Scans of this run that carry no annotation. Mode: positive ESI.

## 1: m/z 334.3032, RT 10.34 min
154.1221 ... 100%
95.0840 ... 76%
98.0577 ... 68%
109.0993 ... 66%
278.2469 ... 53%
93.0676 ... 44%
121.0999 ... 32%
166.1219 ... 31%
196.1680 ... 30%
107.0857 ... 29%
167.1297 ... 29%
140.1053 ... 28%
112.0733 ... 27%
126.0914 ... 25%
91.0537 ... 25%
152.1068 ... 25%
110.0579 ... 24%
123.1137 ... 21%
261.2157 ... 21%
135.0787 ... 21%
121.0629 ... 21%
107.0499 ... 21%
96.0448 ... 20%
182.1516 ... 20%
135.1179 ... 19%
224.1991 ... 19%
149.1308 ... 18%
250.2562 ... 18%

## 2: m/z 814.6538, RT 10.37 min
481.3638 ... 100%
482.3674 ... 25%
184.0705 ... 16%
483.3648 ... 8%
255.1149 ... 3%
209.0768 ... 3%
329.1591 ... 3%
812.5977 ... 3%
221.1160 ... 3%
466.2803 ... 3%
485.3620 ... 3%
479.3040 ... 3%
218.0849 ... 2%
740.6021 ... 2%

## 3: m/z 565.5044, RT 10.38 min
265.2522 ... 100%
247.2409 ... 69%
311.2177 ... 44%
135.1145 ... 39%
149.1310 ... 32%
177.1628 ... 31%
266.2537 ... 24%
563.4286 ... 23%
153.1264 ... 22%
121.1006 ... 21%
109.0995 ... 19%
95.0843 ... 17%
191.1772 ... 17%
199.1663 ... 16%
111.1138 ... 16%
248.2449 ... 15%
181.1576 ... 14%
139.1104 ... 14%
107.0833 ... 12%
151.1459 ... 12%
163.1474 ... 11%
125.0929 ... 10%
339.2518 ... 9%
167.1426 ... 8%
530.4962 ... 8%
223.2093 ... 8%
205.1991 ... 8%
209.1899 ... 7%

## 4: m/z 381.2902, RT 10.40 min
174.9898 ... 100%
189.0043 ... 91%
203.0200 ... 57%
185.0098 ... 52%
199.0277 ... 51%
187.0058 ... 43%
157.0145 ... 37%
153.0187 ... 36%
176.9841 ... 34%
170.9949 ... 28%
130.9992 ... 25%
143.0015 ... 24%
132.9922 ... 20%
181.0547 ... 20%
201.0195 ... 19%
169.0156 ... 18%
190.9979 ... 18%
167.0350 ... 18%
161.0081 ... 17%
381.2933 ... 17%
172.9888 ... 16%
151.0024 ... 15%
116.9851 ... 15%
141.0201 ... 15%
173.0217 ... 15%
179.0301 ... 14%
195.0654 ... 14%
213.0296 ... 14%

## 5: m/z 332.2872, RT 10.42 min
203.1020 ... 100%
98.0608 ... 93%
152.1076 ... 66%
121.0643 ... 47%
138.0868 ... 46%
133.1002 ... 46%
140.1086 ... 45%
180.1404 ... 44%
166.1246 ... 41%
124.0730 ... 40%
151.1156 ... 40%
182.1531 ... 31%
278.2609 ... 30%
108.0802 ... 29%
153.1010 ... 29%
164.1071 ... 28%
212.9978 ... 28%
121.1005 ... 28%
91.0526 ... 27%
219.8773 ... 27%
95.0874 ... 27%
159.0881 ... 27%
102.0907 ... 26%
136.0832 ... 26%
145.0982 ... 26%

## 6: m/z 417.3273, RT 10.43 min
255.2106 ... 100%
273.2213 ... 55%
161.1309 ... 23%
256.2133 ... 22%
147.1149 ... 20%
159.1165 ... 13%
173.1325 ... 11%
274.2256 ... 8%
145.1012 ... 7%
199.1449 ... 6%
133.1002 ... 5%
119.0833 ... 4%
135.1155 ... 4%
121.0983 ... 4%
151.0764 ... 3%
162.1348 ... 3%
149.1281 ... 3%
174.1387 ... 3%
148.1183 ... 3%
213.1694 ... 2%
187.1517 ... 2%
257.2206 ... 2%
256.1812 ... 2%
255.1269 ... 2%
285.2549 ... 2%
109.0989 ... 2%
105.0667 ... 2%
131.0803 ... 2%

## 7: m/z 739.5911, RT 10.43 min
381.2962 ... 100%
382.3012 ... 22%
306.2794 ... 11%
337.2744 ... 5%
383.3007 ... 4%
341.3031 ... 2%

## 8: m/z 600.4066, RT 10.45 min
221.1550 ... 100%
165.0912 ... 36%
340.2363 ... 33%
163.1075 ... 25%
339.2195 ... 22%
181.1200 ... 19%
211.1508 ... 19%
203.1449 ... 19%
352.2411 ... 18%
469.3609 ... 16%
247.1679 ... 16%
325.2175 ... 15%
159.1142 ... 15%
274.1935 ... 15%
440.2935 ... 15%
427.2823 ... 14%
107.0853 ... 13%
197.1298 ... 13%
195.1163 ... 13%
145.1017 ... 13%
287.1990 ... 11%
223.1515 ... 11%
208.1487 ... 11%
171.1174 ... 10%
151.0729 ... 10%
313.2150 ... 10%
173.1303 ... 10%
178.0940 ... 10%

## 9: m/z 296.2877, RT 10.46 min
156.1383 ... 100%
86.0923 ... 81%
213.8682 ... 57%
156.0571 ... 45%

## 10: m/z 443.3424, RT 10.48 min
165.0907 ... 100%
137.0934 ... 22%
149.0951 ... 20%
177.0923 ... 19%
205.1207 ... 18%
206.1274 ... 15%
175.1089 ... 13%
123.1152 ... 8%
189.0934 ... 8%
443.3390 ... 8%
189.1303 ... 7%
191.1015 ... 7%
179.1087 ... 6%
166.0910 ... 5%
107.0824 ... 5%
209.0746 ... 5%
149.1316 ... 5%
370.2919 ... 5%
162.0707 ... 5%
95.0850 ... 5%
190.0919 ... 5%
194.0883 ... 5%
229.1954 ... 5%
231.1404 ... 4%
164.0837 ... 4%
139.0706 ... 4%
109.0980 ... 4%
223.2072 ... 4%

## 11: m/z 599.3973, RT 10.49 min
221.1530 ... 100%
165.0904 ... 43%
203.1432 ... 24%
247.1689 ... 15%
287.1994 ... 13%
340.2392 ... 12%
145.0991 ... 11%
181.1218 ... 11%
159.1154 ... 11%
440.2931 ... 10%
222.1554 ... 10%
299.2000 ... 10%
147.0795 ... 9%
157.0998 ... 8%
327.2298 ... 8%
151.0741 ... 8%
163.1115 ... 8%
352.2386 ... 7%
183.1160 ... 7%
207.1371 ... 7%
427.2853 ... 6%
211.1457 ... 6%
171.1130 ... 6%
365.2460 ... 6%
325.2169 ... 6%
189.1280 ... 6%
185.1313 ... 6%
119.0841 ... 5%

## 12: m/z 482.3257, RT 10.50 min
319.2614 ... 100%
186.0656 ... 38%
187.0690 ... 20%
227.1019 ... 19%
320.2641 ... 13%
153.9970 ... 12%
283.2639 ... 8%
181.0785 ... 7%
204.0751 ... 7%
254.1326 ... 7%
165.0892 ... 7%
209.0806 ... 7%
479.3398 ... 7%
171.9815 ... 6%
408.9748 ... 6%
121.0941 ... 6%

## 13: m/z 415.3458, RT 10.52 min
151.0747 ... 100%
191.1066 ... 42%
255.2108 ... 26%
273.2202 ... 24%
177.0912 ... 20%
161.1322 ... 17%
205.1234 ... 14%
119.0841 ... 13%
147.1160 ... 9%
159.1161 ... 8%
177.1267 ... 6%
150.0650 ... 6%
133.0302 ... 5%
256.2131 ... 5%
271.2073 ... 5%
162.1409 ... 4%
189.0037 ... 4%
176.0812 ... 4%
413.3221 ... 4%
152.0778 ... 4%
161.0659 ... 4%
149.1339 ... 4%
135.0830 ... 4%
161.1060 ... 4%
192.1080 ... 3%
109.0989 ... 3%
162.0659 ... 3%
173.0989 ... 3%

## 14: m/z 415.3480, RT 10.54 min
151.0743 ... 100%
191.1060 ... 31%
177.0905 ... 12%
205.1214 ... 8%
152.0796 ... 8%
123.0778 ... 8%
161.1308 ... 7%
273.2187 ... 6%
255.2095 ... 5%
192.1080 ... 4%
163.1116 ... 3%
176.0826 ... 3%
165.0901 ... 3%

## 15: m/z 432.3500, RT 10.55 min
151.0742 ... 100%
414.3468 ... 56%
191.1050 ... 26%
415.3516 ... 18%
150.0660 ... 18%
152.0789 ... 18%
189.0889 ... 6%
205.1256 ... 5%
175.0768 ... 4%
192.1101 ... 4%
122.0718 ... 4%
164.0788 ... 4%
416.3493 ... 3%
176.0774 ... 3%
165.0889 ... 3%
153.0790 ... 3%
177.0916 ... 3%

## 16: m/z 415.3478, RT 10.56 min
151.0742 ... 100%
191.1060 ... 31%
177.0900 ... 10%
152.0781 ... 9%
205.1215 ... 7%
123.0787 ... 6%
192.1096 ... 4%
165.0894 ... 2%

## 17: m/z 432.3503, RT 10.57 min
151.0741 ... 100%
414.3481 ... 46%
191.1059 ... 26%
150.0666 ... 22%
152.0800 ... 17%
415.3522 ... 14%
192.1110 ... 6%
164.0823 ... 4%
189.0906 ... 4%
416.3553 ... 3%
175.0739 ... 3%
205.1208 ... 3%
177.0879 ... 3%
123.0787 ... 2%
122.0703 ... 2%

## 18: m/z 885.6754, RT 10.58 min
454.3407 ... 100%
455.3458 ... 30%
885.6884 ... 8%
456.3481 ... 5%

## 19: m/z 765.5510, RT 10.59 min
357.2779 ... 100%
355.2623 ... 85%
309.2577 ... 24%
358.2803 ... 23%
356.2650 ... 22%
337.2518 ... 19%
373.2716 ... 18%
729.5446 ... 17%
730.5456 ... 10%
310.2609 ... 8%
374.2746 ... 7%
339.2674 ... 7%
245.1520 ... 6%
215.1786 ... 5%
338.2538 ... 4%
261.1833 ... 4%
201.1629 ... 4%
147.1160 ... 4%
247.1665 ... 3%
149.1294 ... 3%
229.1966 ... 3%
221.1516 ... 3%
275.2008 ... 3%
227.1418 ... 3%
135.1153 ... 3%
195.1353 ... 2%
184.0706 ... 2%
163.1469 ... 2%

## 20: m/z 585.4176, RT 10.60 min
109.0997 ... 100%
145.1002 ... 64%
558.0139 ... 48%
157.1016 ... 35%
173.1303 ... 33%
211.1480 ... 32%
209.1318 ... 31%
183.1149 ... 30%
133.1008 ... 29%
175.1473 ... 28%
171.1155 ... 28%
201.1630 ... 21%
195.1173 ... 20%
125.0926 ... 20%
223.1456 ... 19%
187.1473 ... 19%
197.1342 ... 17%
147.1135 ... 17%
121.1004 ... 17%
249.1622 ... 16%
169.1012 ... 16%
221.1511 ... 16%
185.0992 ... 16%
237.1640 ... 16%
210.1341 ... 14%
454.3409 ... 14%
135.1129 ... 14%
119.0835 ... 14%

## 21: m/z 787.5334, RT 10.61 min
184.0727 ... 100%
395.2578 ... 11%
524.5059 ... 6%
185.0751 ... 4%
525.5091 ... 4%
771.5511 ... 3%
357.2745 ... 3%
415.2769 ... 2%

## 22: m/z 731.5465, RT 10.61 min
357.2773 ... 100%
184.0745 ... 36%
358.2810 ... 21%
247.1658 ... 11%
215.1809 ... 11%
261.1898 ... 8%
121.1004 ... 7%
339.2586 ... 7%
213.1602 ... 6%
207.1418 ... 6%
221.1538 ... 6%
195.1438 ... 6%
729.4544 ... 5%
175.1459 ... 5%
165.0864 ... 5%
185.0754 ... 5%
181.1268 ... 5%
289.1543 ... 5%
201.1611 ... 4%
277.2250 ... 4%
309.2592 ... 4%
597.4856 ... 4%
147.1170 ... 4%
239.1429 ... 4%
359.2863 ... 4%
209.1555 ... 4%
363.3059 ... 4%
159.1150 ... 4%

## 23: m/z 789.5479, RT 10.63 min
184.0722 ... 100%
787.5486 ... 48%
185.0757 ... 10%
786.6032 ... 4%
395.2503 ... 4%
397.2723 ... 3%
415.2836 ... 3%

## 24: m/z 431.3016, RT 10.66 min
151.0744 ... 100%
414.3440 ... 46%
150.0657 ... 42%
191.1065 ... 27%
415.3487 ... 20%
152.0792 ... 14%
189.0929 ... 9%
177.0916 ... 7%
135.0833 ... 7%
193.1084 ... 5%
164.0839 ... 5%
95.0852 ... 5%
206.1232 ... 4%
149.1327 ... 4%
91.0539 ... 4%
163.0744 ... 4%
159.1182 ... 4%
161.0955 ... 3%
175.0731 ... 3%
193.0325 ... 3%
205.1214 ... 3%
174.0523 ... 3%

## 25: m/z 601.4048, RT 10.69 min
221.1526 ... 100%
165.0909 ... 67%
340.2395 ... 42%
203.1401 ... 26%
181.1205 ... 26%
119.0848 ... 21%
352.2367 ... 20%
341.2329 ... 20%
159.1150 ... 20%
171.1142 ... 19%
161.1286 ... 19%
183.1109 ... 18%
440.2878 ... 17%
133.1024 ... 16%
325.2135 ... 16%
185.1327 ... 15%
163.1120 ... 15%
222.1486 ... 15%
299.1945 ... 15%
207.1352 ... 14%
599.4487 ... 14%
135.0784 ... 14%
287.1969 ... 14%
121.0996 ... 14%
197.1328 ... 14%
219.1354 ... 14%
157.1013 ... 14%
247.1635 ... 13%

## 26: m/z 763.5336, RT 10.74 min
184.0737 ... 100%
355.2633 ... 66%
309.2582 ... 28%
357.2785 ... 24%
337.2513 ... 23%
356.2661 ... 22%
373.2712 ... 18%
185.0742 ... 14%
194.9993 ... 9%
353.2491 ... 6%
245.1572 ... 6%
358.2854 ... 6%
311.2695 ... 5%
310.2593 ... 5%
201.1604 ... 5%
227.1357 ... 5%
109.0971 ... 4%
374.2747 ... 4%
124.9982 ... 4%
261.1889 ... 4%
339.2681 ... 4%
760.5833 ... 3%
221.1609 ... 3%
338.2578 ... 3%
216.1819 ... 3%
457.2418 ... 3%
745.5337 ... 3%
181.1059 ... 3%

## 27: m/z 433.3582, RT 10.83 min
151.0744 ... 100%
191.1062 ... 19%
152.0789 ... 12%
205.1222 ... 6%
177.0900 ... 5%
123.0789 ... 4%
150.0664 ... 4%
192.1090 ... 2%

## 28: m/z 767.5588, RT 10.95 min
357.2778 ... 100%
358.2813 ... 25%
339.2692 ... 16%
184.0742 ... 13%
215.1834 ... 8%
247.1695 ... 6%
195.0055 ... 6%
243.2111 ... 6%
135.1206 ... 5%
373.2670 ... 5%
147.1204 ... 5%
121.0976 ... 4%
195.1414 ... 3%
221.1548 ... 3%
713.5571 ... 3%
355.2574 ... 3%
275.1992 ... 3%
211.1469 ... 3%
105.0674 ... 3%
359.2798 ... 3%
181.1192 ... 3%
301.2122 ... 3%
369.3478 ... 3%
311.2673 ... 2%
715.5483 ... 2%
207.1381 ... 2%
236.1762 ... 2%
163.1444 ... 2%

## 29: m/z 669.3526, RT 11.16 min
306.2781 ... 100%
286.0245 ... 21%
307.2823 ... 21%
318.0507 ... 13%
364.0992 ... 11%
622.0255 ... 8%
346.0811 ... 7%
288.0225 ... 6%
496.4697 ... 4%
348.0844 ... 4%
320.0497 ... 3%
319.0574 ... 3%
231.1147 ... 3%
163.1418 ... 3%
123.1120 ... 2%
83.0842 ... 2%
497.4809 ... 2%
412.3496 ... 2%
91.0515 ... 2%

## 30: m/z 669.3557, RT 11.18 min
306.2771 ... 100%
286.0241 ... 22%
307.2844 ... 14%
318.0532 ... 11%
364.0947 ... 10%
622.0245 ... 7%
407.1381 ... 6%
669.3650 ... 6%
346.0801 ... 5%
288.0263 ... 5%
320.0507 ... 5%
308.2848 ... 4%
365.1039 ... 4%
287.0406 ... 3%
366.0880 ... 3%
496.4689 ... 2%
348.0775 ... 2%

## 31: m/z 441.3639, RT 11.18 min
287.2393 ... 100%
191.1843 ... 52%
135.1171 ... 38%
189.1634 ... 37%
233.1942 ... 36%
423.3714 ... 32%
123.1162 ... 29%
107.0813 ... 28%
161.1298 ... 25%
229.1962 ... 23%
165.0910 ... 22%
163.1500 ... 22%
149.0995 ... 21%
175.1465 ... 21%
147.1149 ... 21%
177.1613 ... 20%
187.1478 ... 20%
227.1682 ... 18%
145.0989 ... 18%
255.2021 ... 18%
264.2635 ... 18%
288.2372 ... 17%
159.1094 ... 17%
231.2093 ... 15%
263.2038 ... 15%
133.0977 ... 14%
173.1286 ... 14%
217.1549 ... 14%

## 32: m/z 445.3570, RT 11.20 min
165.0897 ... 100%
428.3622 ... 32%
164.0810 ... 23%
205.1216 ... 19%
166.0926 ... 12%
191.1048 ... 12%
203.1076 ... 9%
429.3694 ... 8%
177.0904 ... 7%
149.0957 ... 6%
231.1355 ... 5%
189.0903 ... 4%
163.1122 ... 4%
219.1339 ... 3%
175.1118 ... 3%
427.3572 ... 3%
189.1264 ... 3%
206.1200 ... 3%
430.3727 ... 3%
136.0859 ... 3%
199.1144 ... 3%
203.1458 ... 2%
217.1213 ... 2%
137.0914 ... 2%
187.1088 ... 2%

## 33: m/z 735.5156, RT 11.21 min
592.4361 ... 100%
610.4451 ... 59%
717.5211 ... 56%
593.4412 ... 34%
611.4484 ... 32%
718.5250 ... 28%
184.0727 ... 16%
594.4413 ... 11%
717.4559 ... 7%
719.5281 ... 6%
151.0740 ... 5%
609.4462 ... 5%
612.4437 ... 4%
205.1237 ... 4%
413.3359 ... 4%
126.0900 ... 4%
316.1497 ... 3%
191.1077 ... 3%
189.0917 ... 3%
610.3198 ... 3%
469.3603 ... 3%
593.3524 ... 3%
165.0804 ... 3%
611.3880 ... 3%
360.2847 ... 2%
595.4574 ... 2%
184.0440 ... 2%
600.5069 ... 2%

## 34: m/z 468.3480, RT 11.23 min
468.3549 ... 100%
186.0640 ... 33%
305.2766 ... 11%
306.2861 ... 4%
205.0806 ... 4%
209.0801 ... 3%
466.3917 ... 3%
265.1169 ... 3%
184.1708 ... 3%
133.0921 ... 3%

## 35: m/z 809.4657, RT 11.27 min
184.0725 ... 100%
180.1003 ... 28%
303.1686 ... 26%
462.1993 ... 10%
586.2830 ... 9%
587.2864 ... 9%
667.3862 ... 6%
285.1230 ... 6%
304.1727 ... 6%
666.3795 ... 6%
490.3102 ... 6%
791.4753 ... 5%
487.3076 ... 5%
501.3144 ... 5%
468.3733 ... 5%
461.2067 ... 4%
792.4661 ... 4%
105.0736 ... 4%
305.1747 ... 4%
502.3185 ... 4%
297.1193 ... 3%
185.0766 ... 3%
469.3544 ... 3%
341.1608 ... 3%
323.1360 ... 3%
550.5050 ... 3%
123.0389 ... 3%
489.3096 ... 3%

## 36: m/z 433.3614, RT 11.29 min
165.0900 ... 100%
166.0942 ... 68%
151.0753 ... 47%
191.1056 ... 20%
167.0956 ... 12%
205.1201 ... 12%
163.0758 ... 9%
138.1026 ... 7%
152.0786 ... 7%
192.1072 ... 5%
177.0880 ... 5%
206.1267 ... 5%
137.0855 ... 4%
123.0761 ... 4%
157.0128 ... 4%

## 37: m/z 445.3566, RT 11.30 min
165.0897 ... 100%
205.1210 ... 20%
164.0816 ... 19%
428.3641 ... 18%
191.1067 ... 12%
166.0950 ... 11%
203.1059 ... 9%
177.0913 ... 9%
429.3701 ... 6%
137.0954 ... 6%
149.0970 ... 6%
231.1378 ... 5%
189.0907 ... 5%
163.1103 ... 4%
217.1241 ... 4%
136.0867 ... 4%
203.1416 ... 4%
175.1107 ... 3%
187.1060 ... 3%
188.1178 ... 3%
219.1371 ... 3%
185.1327 ... 2%
139.0760 ... 2%
427.3530 ... 2%
131.0881 ... 2%
151.0774 ... 2%
229.1236 ... 2%

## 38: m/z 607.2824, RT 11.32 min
607.2886 ... 100%
547.2845 ... 19%
548.2814 ... 10%
605.4877 ... 9%
166.0917 ... 7%
605.4045 ... 7%
460.2117 ... 6%
520.2402 ... 6%
184.0726 ... 6%
123.1128 ... 6%
115.9606 ... 5%
271.1158 ... 5%
177.0553 ... 5%
257.1594 ... 5%
197.0784 ... 5%
550.2831 ... 5%
205.1199 ... 5%

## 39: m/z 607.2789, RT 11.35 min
547.2701 ... 100%
548.2719 ... 53%
461.2257 ... 23%
447.2176 ... 12%
211.0949 ... 10%
473.2248 ... 9%
505.2146 ... 9%
460.2244 ... 8%
604.4648 ... 8%
459.2244 ... 8%
165.0931 ... 7%
549.2751 ... 7%
579.2704 ... 7%
575.2659 ... 7%
137.0568 ... 7%
604.4054 ... 7%
520.2379 ... 6%
277.2117 ... 6%
518.2317 ... 5%
365.1946 ... 5%
519.2571 ... 5%
492.2472 ... 5%
605.4802 ... 5%
448.2153 ... 5%
307.1929 ... 5%
256.2605 ... 5%
546.4538 ... 5%
184.8936 ... 5%

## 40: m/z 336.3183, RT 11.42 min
280.2621 ... 100%
98.0591 ... 43%
154.1222 ... 33%
281.2656 ... 25%
182.1505 ... 19%
109.0981 ... 18%
112.0764 ... 18%
212.2377 ... 16%
140.1046 ... 15%
126.0893 ... 15%
210.1854 ... 15%
95.0842 ... 14%
109.0628 ... 13%
196.1690 ... 13%
224.2043 ... 13%
168.1361 ... 11%
105.0679 ... 11%
91.0554 ... 8%
95.0494 ... 8%
245.2253 ... 8%
263.2333 ... 7%
108.0850 ... 7%
226.2522 ... 6%
137.0968 ... 6%
133.0979 ... 6%
203.1776 ... 6%
135.1145 ... 6%
152.1061 ... 6%

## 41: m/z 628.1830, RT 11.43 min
355.0685 ... 100%
223.0634 ... 60%
285.0087 ... 53%
299.0616 ... 50%
225.0417 ... 34%
356.0699 ... 32%
359.0277 ... 31%
300.0621 ... 15%
357.0660 ... 12%
371.0981 ... 11%
281.0510 ... 11%
360.0278 ... 11%
224.0625 ... 10%
226.0453 ... 10%
429.0851 ... 9%
167.0555 ... 9%
373.0775 ... 8%
303.0229 ... 8%
286.0108 ... 8%
297.0827 ... 7%
301.0630 ... 6%
287.0080 ... 6%
266.9988 ... 6%
361.0237 ... 6%
207.0312 ... 6%
282.0500 ... 5%
149.0462 ... 5%
372.0970 ... 4%

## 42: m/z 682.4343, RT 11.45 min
203.1786 ... 100%
405.3506 ... 79%
189.1629 ... 67%
527.3881 ... 58%
138.0531 ... 46%
201.1643 ... 43%
109.1001 ... 38%
423.3603 ... 37%
227.1801 ... 30%
215.1787 ... 29%
147.1162 ... 26%
187.1485 ... 25%
217.1938 ... 24%
161.1312 ... 23%
538.5181 ... 22%
123.1161 ... 22%
406.3541 ... 21%
213.1621 ... 19%
231.1746 ... 18%
528.3918 ... 18%
119.0846 ... 17%
219.1731 ... 17%
135.1167 ... 16%
133.0994 ... 16%
241.1937 ... 15%
199.1493 ... 14%
311.2735 ... 14%
95.0829 ... 14%

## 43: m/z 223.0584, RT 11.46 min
207.0325 ... 100%
209.0124 ... 88%
190.9988 ... 68%
132.9580 ... 52%
210.0172 ... 52%
96.9338 ... 38%
130.9398 ... 38%
169.0330 ... 35%
177.9561 ... 30%
216.9887 ... 22%
214.9879 ... 19%
191.9997 ... 17%
155.9713 ... 16%

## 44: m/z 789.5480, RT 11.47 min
184.0718 ... 100%
397.2715 ... 19%
415.2820 ... 18%
185.0761 ... 9%
416.2816 ... 5%
358.2823 ... 5%
398.2756 ... 4%
786.6131 ... 4%
787.5941 ... 2%

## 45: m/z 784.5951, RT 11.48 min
184.0724 ... 100%
357.2788 ... 42%
358.2823 ... 12%
185.0739 ... 5%
339.2664 ... 3%

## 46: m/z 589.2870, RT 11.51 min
301.1541 ... 100%
299.1386 ... 16%
302.1570 ... 14%
288.1442 ... 10%
273.1236 ... 5%
300.1494 ... 4%
289.1527 ... 4%
558.0165 ... 3%
123.1149 ... 3%
587.2952 ... 3%
464.2214 ... 2%
104.1095 ... 2%
193.0868 ... 2%

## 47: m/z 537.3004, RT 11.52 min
535.2670 ... 100%
311.2890 ... 83%
282.2819 ... 75%
279.1237 ... 46%
285.0097 ... 38%
380.0667 ... 35%
123.0393 ... 33%
379.7897 ... 33%
271.1964 ... 33%

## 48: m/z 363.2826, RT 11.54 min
179.1420 ... 100%
123.0798 ... 18%
180.1494 ... 11%
193.1602 ... 8%
223.0874 ... 6%
149.0238 ... 5%
247.2014 ... 5%

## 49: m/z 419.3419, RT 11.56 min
177.0907 ... 100%
137.0597 ... 76%
150.0644 ... 24%
138.0652 ... 20%
163.0743 ... 19%
175.0738 ... 16%
191.1067 ... 16%
178.0959 ... 15%
121.0603 ... 10%
151.0730 ... 10%
131.0831 ... 7%
149.0956 ... 6%
295.3081 ... 5%
161.0569 ... 4%
136.0529 ... 4%
159.0800 ... 4%
142.0736 ... 4%
164.0800 ... 4%
192.1064 ... 4%
135.0766 ... 4%
109.0636 ... 4%
189.0896 ... 4%
107.0482 ... 3%
163.1092 ... 3%
193.0799 ... 3%
125.0530 ... 3%
401.3234 ... 3%
134.0750 ... 3%

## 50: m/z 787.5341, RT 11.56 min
184.0722 ... 100%
787.5455 ... 14%
185.0737 ... 5%

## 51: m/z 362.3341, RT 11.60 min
95.0843 ... 100%
123.0787 ... 78%
306.2783 ... 59%
128.1030 ... 54%
110.0587 ... 53%
168.1406 ... 53%
154.1230 ... 50%
121.0962 ... 49%
135.1205 ... 46%
163.1488 ... 41%
107.0861 ... 38%
159.1162 ... 37%
210.1858 ... 36%
292.2541 ... 33%
182.1583 ... 33%
224.2043 ... 31%
112.0695 ... 30%
122.0712 ... 30%
289.2548 ... 30%
250.2180 ... 26%
93.0594 ... 25%
167.1241 ... 25%
247.1706 ... 25%
179.1427 ... 24%
123.1128 ... 23%
133.1012 ... 23%
91.0528 ... 22%

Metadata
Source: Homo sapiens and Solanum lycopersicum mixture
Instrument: maXis
Preparation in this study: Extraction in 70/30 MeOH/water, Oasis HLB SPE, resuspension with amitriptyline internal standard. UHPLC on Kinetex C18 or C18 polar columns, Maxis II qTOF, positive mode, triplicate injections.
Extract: 70/30 methanol/water, SPE Oasis HLB
Material: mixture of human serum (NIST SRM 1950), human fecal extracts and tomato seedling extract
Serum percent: 25
Data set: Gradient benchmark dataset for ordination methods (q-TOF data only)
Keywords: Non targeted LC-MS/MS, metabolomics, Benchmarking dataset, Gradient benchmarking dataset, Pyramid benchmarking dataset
